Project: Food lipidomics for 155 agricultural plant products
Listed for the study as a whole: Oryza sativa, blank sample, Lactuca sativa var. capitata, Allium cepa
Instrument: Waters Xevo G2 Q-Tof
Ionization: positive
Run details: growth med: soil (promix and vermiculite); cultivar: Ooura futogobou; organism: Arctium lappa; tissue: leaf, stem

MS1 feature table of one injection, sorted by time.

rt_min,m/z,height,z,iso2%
0.35,247.1338,3.2e5,1,3
0.35,201.1285,1.1e5,1,-
0.35,349.1651,5.6e4,1,-
0.35,714.3466,3.4e4,1,-
0.35,331.1548,2.2e4,1,-
0.35,719.3032,1.5e4,1,-
0.35,203.1439,1.5e4,1,-
0.35,289.1802,1.3e4,-,-
0.35,141.0558,7.5e3,-,-
0.35,173.0612,4.5e3,-,-
0.35,145.1026,3.7e3,-,-
0.35,697.3231,2.6e3,-,-
0.35,261.1867,2.5e3,1,-
0.35,155.0878,2.2e3,-,-
0.35,173.0978,2.1e3,-,-
0.35,167.0722,2.0e3,-,-
0.35,307.1913,1.7e3,-,-
0.35,133.1024,1.7e3,-,-
0.35,121.0663,1.5e3,-,-
0.35,107.0866,1.5e3,-,-
0.39,380.2078,6.0e3,-,-
0.47,682.3572,4.8e3,-,-
0.49,333.1700,7.3e3,1,-
0.49,687.3115,2.4e3,-,-
0.49,355.1526,1.8e3,-,-
0.51,350.1965,1.2e4,1,5
0.53,364.2137,1.9e3,-,-
0.58,209.1181,2.3e3,-,-
0.63,225.1971,2.6e3,-,-
0.75,288.2896,1.4e3,-,-
0.80,267.1861,2.6e3,-,-
0.82,288.2884,1.5e3,1,-
0.83,288.2936,1.6e3,1,-
0.87,293.2111,2.9e3,-,-
0.90,227.1642,2.7e3,-,-
1.12,599.4080,3.1e3,-,-
1.14,600.4116,1.5e3,-,-
1.26,316.2840,5.2e3,1,-
1.27,279.1593,2.8e3,-,-
1.27,205.0872,2.0e3,-,-
